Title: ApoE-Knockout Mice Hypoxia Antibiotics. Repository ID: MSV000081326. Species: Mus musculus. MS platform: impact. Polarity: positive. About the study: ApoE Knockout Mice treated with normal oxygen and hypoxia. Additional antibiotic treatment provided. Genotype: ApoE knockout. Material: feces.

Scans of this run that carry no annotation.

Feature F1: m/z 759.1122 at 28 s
MZ	102.0438	121.0643	122.0686	123.0720	126.0523	126.0948	132.9844	133.0992	138.0903	167.0724	181.0921	186.0810	226.0276	232.9842	253.1001	339.9950	388.9804	418.1753	447.0696	452.4923	467.5603	485.5130	498.1166	513.5453	516.4330	523.2571	540.0182	558.0244	567.8580	576.6708	583.5343	593.0299	621.5793	622.0279	623.0281	743.5685
rel_int	3	40	9	3	2	2	3	2	17	3	2	3	2	2	2	3	3	3	2	3	3	2	2	2	3	3	5	5	3	3	3	3	3	100	25	3

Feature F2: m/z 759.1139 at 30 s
MZ	92.0614	93.0692	121.0637	138.0564	138.0912	139.0479	139.0941	159.1105	168.0132	181.0653	302.0279	389.0708	400.2264	411.9518	426.0634	455.0460	459.0606	459.5045	475.0697	483.9610	521.0138	528.6873	540.0035	540.1499	540.4786	558.0289	560.0316	563.2690	602.9053	621.4552	621.6736	622.0256	623.0275	624.0332	738.9475	757.4086
rel_int	3	3	42	3	14	2	4	2	3	3	3	3	2	2	3	2	2	3	3	3	2	2	7	3	3	3	2	3	2	3	3	100	14	5	3	2

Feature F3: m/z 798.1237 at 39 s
MZ	98.0011	160.0753	160.1396	161.0784	177.1014	195.1339	270.0976	293.0731	315.1807	376.9625	406.4695	439.6984	444.2868	510.7470	531.8837	547.1007	622.0275	623.0383	624.0324
rel_int	2	100	3	14	13	2	3	3	3	2	3	2	2	2	2	3	15	6	3

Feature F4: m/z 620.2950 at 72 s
MZ	125.9903	167.9999	186.9637	204.9703	245.9373	267.9418	269.9365	274.9303	287.9475	289.9425	290.9268	291.9378	309.9487	311.9482	329.9545	331.9533	333.9498	351.9590	353.9551	371.9667	393.9696	395.9687	413.9765	415.9689	416.9586	455.9868	457.9806	475.9923	477.9877	478.9829	493.9995	540.0056	541.0067	558.0149	559.0211	602.0245
rel_int	9	3	5	3	5	4	9	7	5	8	7	5	3	5	4	12	4	9	3	3	26	5	24	12	3	22	6	20	44	6	3	100	10	34	4	4

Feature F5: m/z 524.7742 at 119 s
MZ	86.0928	102.0526	104.0507	110.0704	115.0848	120.0793	129.1013	130.1046	136.0750	157.0963	158.0932	171.1119	175.0956	175.1190	181.0605	183.1139	187.1082	187.1435	200.1397	215.1388	226.0817	230.0769	233.1621	234.1550	243.1375	249.1501	255.1469	271.1787	288.2020	324.0843	329.1434	341.1066	359.1241	395.1529	418.2440	435.2719
rel_int	22	18	14	19	16	53	100	19	22	14	18	19	16	47	18	14	16	59	14	22	26	38	25	14	14	14	16	24	26	24	17	23	23	25	19	31

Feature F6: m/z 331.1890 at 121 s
MZ	95.0861	105.0700	107.0853	119.0841	129.0699	131.0840	133.1002	143.0843	145.1015	157.1002	159.0784	161.0969	167.0848	168.0950	169.1013	171.1151	179.0847	181.0971	183.1129	189.1257	193.1007	194.1072	195.1166	205.1022	207.1153	209.1318	213.1288	219.1155	221.1323	223.1454	234.1383	249.1618	252.1498	267.1736	270.1590	331.1881
rel_int	27	41	33	39	28	39	40	34	52	37	31	34	43	32	55	28	32	29	34	33	41	29	38	27	47	63	39	41	31	27	30	52	53	40	47	100

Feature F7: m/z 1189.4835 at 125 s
MZ	335.2354	337.2523	460.2524	461.2533	462.2661	463.2688	464.2690	478.2611	479.2645	480.2761	481.2794	482.2742	496.2710	497.2742	498.2865	499.2903	500.2887	514.2811	515.2852	516.2971	517.3008	594.2384	1011.5562	1012.5652	1013.5782	1014.5817	1029.5688	1030.5754	1031.5861	1032.5891	1033.5969	1093.5315	1109.5326	1110.5300	1111.5430	1112.5494
rel_int	3	11	9	4	100	27	6	25	8	68	18	5	11	2	53	13	4	17	5	16	5	3	4	4	13	6	7	5	14	7	2	3	5	3	10	3

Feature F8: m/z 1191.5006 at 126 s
MZ	319.2413	337.2516	338.2539	462.2666	463.2698	464.2689	478.2586	480.2766	481.2802	482.2759	498.2872	499.2901	500.2878	516.2974	517.3024	995.5697	996.5676	1013.5779	1014.5786	1015.5825	1029.5728	1031.5870	1032.5927	1033.5905	1093.5331	1094.5377	1111.5441	1112.5444	1113.5471	1191.5011
rel_int	2	10	2	100	28	9	3	70	21	6	62	17	5	14	4	3	2	13	8	3	2	12	8	3	4	3	9	5	2	2

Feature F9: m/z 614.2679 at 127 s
MZ	126.0215	159.1163	199.1464	208.0634	209.1316	213.1623	227.1425	227.1786	228.1449	241.1951	248.0948	295.2411	319.2398	320.2426	337.2513	338.2543	462.2660	463.2688	464.2677	465.2683	480.2743	481.2769	498.2878	499.2890
rel_int	10	3	4	9	4	3	10	5	2	3	3	2	13	3	40	10	100	29	9	2	17	5	7	2

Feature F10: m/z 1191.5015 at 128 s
MZ	319.2411	337.2518	338.2534	462.2662	463.2695	464.2686	478.2617	480.2767	481.2803	482.2767	483.2811	498.2859	499.2890	500.2885	514.2814	516.2979	517.2994	596.2540	995.5607	1013.5774	1014.5789	1015.5829	1029.5643	1031.5875	1032.5856	1033.5967	1093.5388	1094.5331	1111.5411	1112.5463	1113.5493
rel_int	3	15	4	100	34	8	4	76	21	8	3	56	18	6	3	18	6	2	2	11	8	4	2	10	11	4	3	2	8	5	3

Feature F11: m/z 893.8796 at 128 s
MZ	86.0930	107.0877	126.0196	159.1131	208.0623	223.1495	227.1434	228.1552	241.1971	319.2402	320.2381	337.2507	338.2552	354.1780	355.2642	368.1877	460.2508	462.2652	463.2708	464.2642	478.2622	479.2636	480.1897	480.2755	481.2786	482.2765	483.2689	498.2870	499.2899	500.2788	514.2789	516.2972	517.2985	520.2573	816.3760	829.4231
rel_int	3	3	3	3	3	2	6	4	3	5	2	22	6	3	3	4	4	100	27	6	8	5	3	52	22	8	3	29	7	4	3	8	3	2	3	3

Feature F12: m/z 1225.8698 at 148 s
MZ	337.2519	355.2632	356.2661	373.2739	374.2769	375.2788	391.2836	392.2863	817.5800
rel_int	4	48	12	100	21	2	13	3	4

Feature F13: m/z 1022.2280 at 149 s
MZ	105.0693	135.1155	147.1169	159.1155	161.1284	175.1508	181.1216	207.1418	213.1603	235.1711	313.2201	319.2383	337.2502	338.2530	343.2621	345.2765	355.2619	356.2657	357.2659	358.2765	373.2727	374.2748	375.2809	391.2815	392.2854	817.5776	818.5893	819.5906
rel_int	3	2	2	5	3	2	2	3	2	3	2	4	16	4	3	3	87	28	4	2	100	40	4	12	5	3	2	2

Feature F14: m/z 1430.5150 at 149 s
MZ	337.2522	353.2470	355.2620	356.2657	357.2714	373.2728	374.2763	375.2791	389.2666	391.2834	392.2868	393.2870	409.2918	815.5694	816.5689	817.5790	818.5856
rel_int	5	3	47	15	3	100	26	4	5	19	5	2	2	5	2	11	9

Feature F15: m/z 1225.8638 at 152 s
MZ	337.2523	353.2468	355.2630	356.2661	371.2573	373.2738	374.2765	375.2795	389.2677	391.2839	392.2870	393.2901	407.2778	817.5803	818.5837	819.5859
rel_int	5	4	45	12	5	100	22	3	6	83	19	3	5	11	6	2

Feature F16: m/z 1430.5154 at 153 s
MZ	204.0903	337.2496	338.2545	355.2628	356.2663	371.2590	373.2731	374.2762	375.2786	389.2649	391.2832	392.2855	393.2887	407.2771	817.5793	818.5835	819.5844
rel_int	2	5	2	41	13	6	100	30	5	6	94	32	6	7	25	14	5

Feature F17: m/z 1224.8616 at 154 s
MZ	159.1149	337.2516	343.2610	353.2474	355.2624	356.2648	357.2682	371.2556	372.2610	373.2734	374.2760	375.2803	389.2681	391.2834	392.2870	393.2914	407.2801	408.2826	817.5811	818.5820
rel_int	3	6	2	3	51	17	2	6	2	100	28	4	6	72	22	3	8	2	11	4

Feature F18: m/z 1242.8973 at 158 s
MZ	355.2632	356.2661	373.2747	374.2773	375.2795	391.2841	392.2865	426.3212	427.3243	431.2763	799.5709	800.5735	817.5820	818.5845	819.5865
rel_int	10	3	100	26	3	10	2	34	8	3	4	2	27	13	3

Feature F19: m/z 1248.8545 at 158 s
MZ	355.2626	356.2666	357.2695	373.2733	374.2766	375.2796	376.2820	391.2839	392.2875	426.3213	427.3232	428.3271	431.2766	432.2796	433.2812	449.2866	450.2906	800.5724	801.5799	817.5799	818.5833	819.5877	820.5873	839.5620	840.5663	841.5693	855.5295
rel_int	21	14	4	79	56	18	2	9	8	33	27	9	100	29	6	16	3	5	4	8	20	14	6	29	19	6	2

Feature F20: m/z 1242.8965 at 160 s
MZ	355.2630	356.2657	373.2738	374.2769	375.2791	391.2831	392.2869	426.3209	427.3240	428.3251	431.2757	799.5698	800.5725	817.5806	818.5828	819.5857	834.6061
rel_int	27	7	100	21	3	10	3	55	15	2	4	4	2	28	13	4	3

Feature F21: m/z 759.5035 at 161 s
MZ	109.1020	147.1158	161.1317	163.1131	181.1255	184.0730	199.1489	213.1628	221.1519	227.1805	231.1691	241.1920	245.1548	247.1657	259.1685	261.1836	287.1966	303.1967	305.2112	315.1892	319.1922	319.2428	333.2039	337.2503	349.1975	350.1962	351.2148	353.2387	354.2316	355.2610	356.2652	357.2674	373.2729	374.2745	375.2793	389.2654
rel_int	4	5	4	4	4	7	4	4	4	4	5	4	5	6	4	6	5	7	12	4	8	4	5	7	7	4	5	7	4	100	32	4	70	20	4	4

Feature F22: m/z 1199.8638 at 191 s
MZ	357.2762	410.3245	413.2627	415.2816	416.2848	417.2856	433.2912	434.2899	807.5732	808.5822
rel_int	5	3	5	100	25	4	17	6	9	4

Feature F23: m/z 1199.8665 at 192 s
MZ	415.2820	416.2844	417.2872	433.2925	434.2954	807.5732	808.5775	809.5771
rel_int	100	24	3	22	7	15	9	2

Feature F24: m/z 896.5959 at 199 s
MZ	86.0961	104.1061	105.1117	445.2314	446.2347	503.3708	504.3049	504.3742	505.3068	506.3126
rel_int	2	24	2	37	10	4	100	2	25	4

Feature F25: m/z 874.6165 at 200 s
MZ	104.1056	184.0726	185.0749	357.2812	464.3134	482.3226	483.3276	484.3310
rel_int	16	46	2	2	5	100	22	6

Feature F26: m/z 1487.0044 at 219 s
MZ	104.1064	184.0727	478.3278	496.3399	497.3424	498.3459	599.4362	991.6713	992.6782	993.6779	994.6856
rel_int	13	11	5	100	25	5	3	44	25	9	2

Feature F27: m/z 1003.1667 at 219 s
MZ	104.1060	105.1072	184.0737	185.0782	459.2485	460.2512	478.3288	496.3387	497.3420	498.3423	508.3427	510.3586	518.3207	519.3226	520.3293	599.4420	991.6695	992.6741	993.6796
rel_int	35	3	33	3	22	6	6	100	30	5	2	6	66	20	6	3	11	6	3

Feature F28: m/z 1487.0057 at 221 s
MZ	104.0756	104.1062	125.0016	184.0738	459.2369	460.2456	478.3220	479.3333	485.2559	496.3383	497.3419	498.3427	510.3557	511.3590	518.3174	519.3244	520.3054	522.3578	544.3344	599.4444	600.4335	991.6704	992.6726	993.6785	1013.6458	1014.6528	1017.6514	1019.6904	1021.6015
rel_int	2	23	2	17	4	2	5	5	2	100	27	7	2	4	9	5	2	3	4	6	3	43	29	8	3	4	3	2	2

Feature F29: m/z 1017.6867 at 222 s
MZ	104.1061	184.0739	185.0770	459.2480	478.3284	496.3398	497.3421	518.3209	519.3237	522.3550	523.3585	1017.6866
rel_int	11	100	5	4	2	50	13	6	4	34	9	12

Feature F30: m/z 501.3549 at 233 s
MZ	104.1035	106.0720	125.0016	137.0640	140.0640	146.9800	147.1184	150.1357	157.0950	166.9928	171.0818	184.0736	185.0795	186.0853	190.9782	191.1021	201.1391	212.1089	261.1856	265.2726	281.1027	285.1537	301.2432	312.1972	339.2436	339.2871	359.1043	369.2478	401.1990	401.2594	443.2521	445.2655	485.2942	499.3429	499.3738	501.3538
rel_int	5	5	5	5	7	11	7	5	5	5	9	13	12	6	5	5	6	5	5	7	5	5	5	5	5	5	5	5	6	5	6	6	5	6	11	100

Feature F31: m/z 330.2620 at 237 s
MZ	91.0495	93.0706	102.9674	106.0351	115.0509	116.0592	117.0705	119.0853	123.1186	147.0742	147.1180	149.0661	178.1726	181.0603	184.9800	185.1253	197.0023	202.1264	203.1000	207.1299	212.2163	212.2392	213.2422	231.1244	254.1439	269.1938
rel_int	4	6	7	5	8	6	10	100	6	5	6	13	7	6	8	7	7	5	10	6	10	16	9	5	6	6

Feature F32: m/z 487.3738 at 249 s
MZ	117.0567	120.0776	159.1196	171.0809	178.0609	185.0947	191.1709	211.1443	225.1157	227.0675	227.1100	255.1672	266.0549	267.1409	289.2117	294.1346	314.1461	321.2805	428.7812	440.2376	441.2995	450.1915	487.3771
rel_int	6	6	6	6	7	6	6	6	6	6	7	8	6	8	7	7	6	7	6	6	6	6	100

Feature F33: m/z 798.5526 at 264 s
MZ	97.0964	99.0864	104.1101	126.0234	146.9799	164.9328	165.0965	184.0735	184.1277	185.1343	195.1117	249.0960	281.2295	293.1789	311.2689	312.2907	324.2552	326.3064	331.1348	335.1839	343.1862	355.2590	374.2226	481.2753	487.2765	489.2855	520.4960	523.4079	526.8441	537.8849	538.5177	539.5217	540.5256	547.3445	613.4938	795.4969
rel_int	6	7	6	5	7	7	5	48	9	7	5	6	7	5	5	9	7	20	5	5	6	5	6	6	18	5	12	6	6	5	100	42	12	8	7	6

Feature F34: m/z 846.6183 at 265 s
MZ	104.1061	146.9833	341.3081	487.2788	488.2827	489.2854	546.3520	547.3543	548.3549	664.6228
rel_int	38	4	3	68	20	4	100	31	6	2

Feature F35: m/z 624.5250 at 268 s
MZ	289.9414	323.2551	324.2582	325.2590	331.9547	333.9508	351.9612	393.9688	413.9770	415.9755	455.9861	475.9956	476.9990	477.9888	540.0052	541.0097	558.0200	622.0288
rel_int	3	59	12	3	3	2	2	5	3	3	3	5	2	7	16	4	5	100

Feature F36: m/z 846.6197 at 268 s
MZ	86.0962	104.1063	105.1084	146.9846	264.2669	282.2823	283.2821	285.2352	300.2883	455.3068	455.3394	487.1776	487.2780	488.2811	489.2838	544.3362	546.3520	547.3564	548.3588	664.6243	665.6274	666.6229	683.6363	685.6478
rel_int	2	40	5	3	3	3	4	2	2	3	3	4	69	23	6	2	100	32	8	7	4	3	2	2

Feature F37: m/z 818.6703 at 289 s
MZ	91.0498	104.1047	172.1792	184.0349	184.0718	185.0786	244.1768	252.2729	264.2654	265.2567	282.2775	283.0213	283.2797	283.9955	300.2900	301.2943	318.3011	326.2502	333.2087	342.1137	398.3494	401.1717	424.1588	459.2458	460.2464	560.5019	561.4875	602.5733	620.6013	621.5962	634.5825	638.6068	639.6049	656.5131	656.6132	657.6329
rel_int	5	7	4	6	100	7	4	8	16	9	37	7	9	4	13	7	8	5	4	5	6	4	4	6	4	8	5	5	7	7	4	42	17	4	12	6

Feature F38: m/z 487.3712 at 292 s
MZ	93.0597	109.0999	111.0282	136.0770	167.1009	179.0694	181.0869	182.0588	183.0593	193.0864	196.0753	197.0822	201.1662	212.1263	247.1794	307.1544	433.3163	444.2736	485.3563	487.3699
rel_int	6	7	6	5	6	6	6	5	5	6	9	20	6	6	6	7	6	4	11	100

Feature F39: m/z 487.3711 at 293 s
MZ	89.0579	97.1023	124.9994	128.0663	133.1016	137.0616	143.1028	144.0852	146.0592	151.1100	154.0770	184.0683	188.9827	197.0833	243.1447	273.0946	285.1637	321.2783	385.2586	428.3314	430.2543	433.2998	468.4095	485.3567	487.3676
rel_int	6	7	5	5	9	8	5	5	6	4	5	5	5	16	5	5	5	4	5	4	6	6	5	8	100

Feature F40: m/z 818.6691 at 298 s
MZ	83.0804	91.0422	104.1061	109.1042	125.0997	146.9873	173.1228	184.0725	186.0810	201.0986	264.2615	270.0390	282.2766	283.0199	283.2786	300.2892	301.2955	303.3003	313.2749	318.3020	319.1923	356.3478	457.3137	480.2801	539.5169	553.5424	554.5375	560.4999	561.5045	620.5971	621.6107	638.6047	639.6076	640.6196	656.6257	657.6225
rel_int	4	4	5	5	4	5	5	100	10	5	11	4	50	13	7	16	11	5	5	4	5	7	4	5	5	5	6	7	5	9	14	40	33	7	15	7
